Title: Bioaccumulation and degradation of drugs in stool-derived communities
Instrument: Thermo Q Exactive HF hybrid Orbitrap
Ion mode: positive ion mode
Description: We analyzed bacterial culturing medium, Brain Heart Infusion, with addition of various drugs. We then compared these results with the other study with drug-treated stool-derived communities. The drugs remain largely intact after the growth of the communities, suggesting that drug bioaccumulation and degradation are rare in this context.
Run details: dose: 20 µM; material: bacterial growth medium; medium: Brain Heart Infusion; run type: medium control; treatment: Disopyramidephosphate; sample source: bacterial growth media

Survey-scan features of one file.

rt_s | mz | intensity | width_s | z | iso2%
48 | 70.0656 | 7.0e5 | 6 | - | -
48 | 254.1497 | 5.4e5 | 2 | - | -
48 | 119.0898 | 4.0e5 | 5 | - | -
48 | 144.1020 | 3.9e5 | 5 | - | -
48 | 307.9787 | 3.8e5 | 5 | - | -
48 | 339.1552 | 3.5e5 | 4 | - | -
48 | 110.0651 | 1.6e6 | 4 | - | -
48 | 183.9888 | 1.4e6 | 15 | - | -
48 | 168.1132 | 1.3e6 | 4 | - | -
48 | 211.1264 | 1.1e6 | 6 | - | -
48 | 280.0430 | 9.6e5 | 3 | - | -
48 | 287.1600 | 5.1e5 | 2 | - | -
48 | 335.0327 | 4.6e5 | 5 | - | -
48 | 279.1327 | 4.5e5 | 2 | - | -
48 | 153.1023 | 4.2e5 | 3 | - | -
48 | 214.1267 | 4.0e5 | 5 | - | -
49 | 245.1496 | 1.6e6 | 6 | - | -
49 | 268.1657 | 7.7e5 | 3 | - | -
49 | 299.0322 | 1.8e6 | 6 | - | -
49 | 277.1392 | 1.1e6 | 7 | - | -
49 | 423.1039 | 1.1e6 | 3 | - | -
49 | 175.1189 | 5.0e5 | 4 | - | -
50 | 118.0653 | 2.5e6 | 17 | - | -
50 | 113.9639 | 2.0e6 | 21 | - | -
50 | 113.0348 | 9.9e5 | 3 | - | -
50 | 164.1362 | 9.3e5 | 8 | - | -
50 | 192.0689 | 8.2e5 | 7 | - | -
50 | 129.0659 | 7.8e5 | 4 | - | -
50 | 171.1244 | 3.6e6 | 3 | - | -
50 | 212.0957 | 2.6e6 | 7 | - | -
50 | 341.1303 | 2.3e6 | 2 | - | -
50 | 216.0856 | 1.4e6 | 31 | - | -
50 | 339.4823 | 1.3e6 | 5 | - | -
50 | 79.0350 | 1.1e6 | 4 | - | -
50 | 343.0143 | 9.8e5 | 6 | - | -
50 | 85.5602 | 9.6e5 | 8 | - | -
50 | 85.5615 | 9.5e5 | 8 | - | -
50 | 114.1282 | 8.3e5 | 2 | - | -
50 | 294.0528 | 8.1e5 | 4 | - | -
50 | 103.1314 | 7.2e5 | 11 | - | -
51 | 285.0167 | 2.1e6 | 4 | - | -
51 | 97.9691 | 1.2e6 | 6 | - | -
51 | 170.0811 | 1.6e6 | 6 | - | -
51 | 74.5234 | 1.0e6 | 6 | - | -
51 | 480.1540 | 9.7e5 | 3 | - | -
51 | 280.0381 | 8.9e5 | 3 | - | -
51 | 185.0920 | 4.4e6 | 5 | - | -
51 | 99.0556 | 2.5e6 | 4 | - | -
51 | 509.1806 | 1.6e6 | 4 | - | -
51 | 167.0741 | 6.3e5 | 4 | - | -
52 | 398.0216 | 1.6e6 | 5 | - | -
52 | 116.1436 | 1.5e6 | 18 | - | -
52 | 326.0438 | 1.4e6 | 4 | - | -
52 | 257.1649 | 1.1e6 | 8 | - | -
52 | 200.1263 | 1.0e6 | 6 | - | -
52 | 466.1397 | 1.0e6 | 4 | - | -
52 | 152.0706 | 8.0e5 | 3 | - | -
52 | 136.0618 | 4.0e6 | 5 | - | -
52 | 341.1264 | 2.3e6 | 5 | - | -
52 | 340.1863 | 2.2e6 | 6 | - | -
52 | 323.0806 | 2.2e6 | 5 | - | -
52 | 328.0590 | 1.7e6 | 5 | - | -
52 | 115.0868 | 1.4e6 | 5 | - | -
52 | 252.1495 | 1.2e6 | 6 | - | -
52 | 245.0954 | 1.2e6 | 2 | - | -
52 | 268.1657 | 1.2e6 | 3 | - | -
52 | 266.0901 | 1.1e6 | 2 | - | -
52 | 181.9883 | 9.8e5 | 7 | - | -
52 | 231.1343 | 6.2e5 | 2 | - | -
53 | 213.1234 | 4.7e6 | 9 | - | -
53 | 524.1797 | 9.6e5 | 5 | - | -
53 | 74.5245 | 8.8e5 | 5 | - | -
53 | 141.1023 | 7.5e5 | 3 | - | -
53 | 172.0968 | 1.0e6 | 10 | - | -
53 | 229.1316 | 1.0e6 | 4 | - | -
53 | 455.2609 | 9.3e5 | 2 | - | -
53 | 177.1387 | 8.2e5 | 8 | - | -
53 | 224.0118 | 9.1e5 | 13 | - | -
54 | 85.3109 | 4.9e6 | 3 | - | -
54 | 341.1313 | 2.1e6 | 3 | - | -
54 | 183.0951 | 1.7e6 | 6 | - | -
54 | 470.2612 | 1.3e6 | 4 | - | -
54 | 148.1120 | 1.1e6 | 6 | - | -
54 | 233.1031 | 9.6e5 | 4 | - | -
54 | 182.0972 | 7.8e5 | 8 | - | -
54 | 340.1304 | 4.5e6 | 4 | - | -
54 | 338.0793 | 3.5e6 | 4 | - | -
54 | 114.0551 | 2.6e6 | 6 | - | -
54 | 298.1908 | 1.6e6 | 4 | - | -
54 | 131.0816 | 1.4e6 | 6 | - | -
54 | 274.1186 | 1.1e6 | 5 | - | -
54 | 120.0656 | 7.2e5 | 3 | - | -
54 | 328.1762 | 6.2e5 | 5 | - | -
55 | 339.2303 | 1.8e6 | 8 | - | -
55 | 341.2802 | 1.3e6 | 2 | - | -
55 | 341.2608 | 4.1e6 | 3 | - | -
55 | 263.1220 | 9.7e5 | 6 | - | -
55 | 342.0745 | 7.4e5 | 6 | - | -
55 | 181.9882 | 5.6e5 | 4 | - | -
56 | 282.1195 | 1.9e6 | 6 | - | -
56 | 201.9910 | 1.2e6 | 4 | - | -
56 | 238.1186 | 1.1e6 | 4 | - | -
56 | 227.1389 | 9.2e5 | 6 | - | -
56 | 238.1337 | 1.3e6 | 7 | - | -
56 | 245.0920 | 8.6e5 | 4 | - | -
56 | 215.0697 | 6.9e5 | 3 | - | -
57 | 261.1269 | 3.9e6 | 7 | - | -
57 | 197.1285 | 2.8e6 | 8 | - | -
57 | 200.0918 | 1.1e6 | 8 | - | -
57 | 249.1346 | 9.5e5 | 3 | - | -
57 | 434.2454 | 5.5e5 | 8 | - | -
57 | 110.0603 | 4.7e5 | 2 | - | -
57 | 116.0708 | 3.1e6 | 7 | - | -
57 | 191.1542 | 1.2e6 | 4 | - | -
57 | 259.1653 | 9.9e5 | 11 | - | -
57 | 123.0555 | 8.1e5 | 15 | - | -
57 | 285.0169 | 8.0e5 | 2 | - | -
57 | 105.0702 | 7.5e5 | 2 | - | -
57 | 516.1638 | 7.1e5 | 2 | - | -
57 | 200.1395 | 5.8e5 | 6 | - | -
57 | 258.0741 | 5.6e5 | 4 | - | -
57 | 140.9957 | 5.3e5 | 4 | - | -
57 | 326.0437 | 5.0e5 | 4 | - | -
57 | 70.0656 | 4.3e5 | 4 | - | -
57 | 209.1180 | 3.6e5 | 2 | - | -
57 | 182.0812 | 2.8e6 | 6 | 1 | -
57 | 210.1142 | 1.1e6 | 5 | - | -
57 | 192.0879 | 7.4e5 | 3 | - | -
57 | 144.0808 | 5.1e5 | 2 | - | -
57 | 314.2075 | 3.8e5 | 5 | - | -
57 | 249.1447 | 3.4e5 | 3 | - | -
58 | 204.1231 | 4.4e6 | 4 | 1 | -
58 | 204.0867 | 3.7e6 | 6 | 1 | -
58 | 243.1483 | 3.4e6 | 5 | - | -
58 | 315.0639 | 1.2e6 | 4 | - | -
58 | 202.1074 | 9.4e5 | 4 | - | -
58 | 340.1300 | 8.1e5 | 2 | - | -
58 | 283.1088 | 6.3e5 | 5 | - | -
58 | 270.0950 | 6.1e5 | 6 | - | -
58 | 493.1480 | 5.6e5 | 2 | - | -
58 | 267.1337 | 3.8e5 | 13 | - | -
58 | 274.0124 | 3.6e5 | 3 | - | -
58 | 294.1182 | 3.4e6 | 5 | 1 | -
58 | 226.0685 | 2.1e6 | 5 | - | -
58 | 515.1801 | 1.1e6 | 3 | - | -
58 | 268.1656 | 7.5e5 | 7 | - | -
58 | 163.0866 | 7.5e5 | 7 | - | -
58 | 271.1655 | 7.1e5 | 6 | - | -
58 | 164.0707 | 5.8e5 | 4 | - | -
58 | 162.0761 | 5.7e5 | 4 | - | -
58 | 265.1179 | 5.4e5 | 6 | - | -
58 | 255.1341 | 4.8e5 | 10 | - | -
58 | 373.2447 | 4.5e5 | 6 | - | -
58 | 155.1180 | 3.6e5 | 3 | - | -
59 | 140.0707 | 2.1e6 | 16 | - | -
59 | 505.2746 | 1.0e6 | 6 | - | -
59 | 265.0007 | 1.0e6 | 3 | - | -
59 | 249.1235 | 9.5e5 | 7 | - | -
59 | 483.2932 | 7.7e5 | 4 | - | -
59 | 154.1591 | 5.7e5 | 6 | - | -
59 | 483.2431 | 5.6e5 | 3 | - | -
59 | 306.0272 | 5.4e5 | 2 | - | -
59 | 378.2013 | 5.0e5 | 8 | - | -
59 | 313.1760 | 4.0e5 | 4 | - | -
59 | 120.0480 | 3.5e5 | 9 | - | -
59 | 190.1074 | 2.2e6 | 6 | - | -
59 | 205.0642 | 9.7e5 | 10 | - | -
59 | 129.0660 | 7.9e5 | 5 | - | -
59 | 133.0319 | 6.8e5 | 4 | - | -
59 | 223.1442 | 5.9e5 | 5 | - | -
59 | 254.1499 | 4.4e5 | 6 | - | -
59 | 148.0605 | 3.5e5 | 13 | - | -
59 | 280.1058 | 1.9e6 | 8 | - | -
59 | 151.0424 | 8.2e5 | 4 | - | -
59 | 100.0397 | 5.0e5 | 3 | - | -
60 | 412.2639 | 4.3e6 | 8 | 1 | -
60 | 356.2181 | 4.0e6 | 6 | 1 | -
60 | 213.9798 | 3.2e6 | 6 | - | -
60 | 257.1497 | 2.2e6 | 11 | 1 | -
60 | 357.0382 | 2.1e6 | 5 | 1 | -
60 | 154.9903 | 1.9e6 | 10 | - | -
60 | 209.1649 | 1.6e6 | 9 | - | -
60 | 85.0401 | 1.3e6 | 6 | - | -
60 | 414.0960 | 1.0e6 | 5 | - | -
60 | 157.0353 | 9.3e5 | 18 | - | -
60 | 231.9904 | 7.8e5 | 5 | - | -
60 | 60.5369 | 7.7e5 | 7 | - | -
60 | 111.0205 | 6.3e5 | 13 | - | -
60 | 228.1237 | 6.2e5 | 10 | - | -
60 | 345.0383 | 6.0e5 | 5 | - | -
60 | 455.1226 | 5.5e5 | 6 | - | -
60 | 60.5378 | 5.2e5 | 7 | - | -
60 | 250.9671 | 4.6e5 | 5 | - | -
60 | 273.0170 | 4.6e5 | 7 | - | -
60 | 253.0112 | 4.1e5 | 4 | - | -
60 | 537.2124 | 3.5e5 | 4 | - | -
60 | 259.0022 | 3.3e5 | 4 | - | -
60 | 401.2759 | 3.3e5 | 4 | - | -
60 | 300.1919 | 1.1e6 | 6 | - | -
60 | 157.0973 | 1.1e6 | 6 | - | -
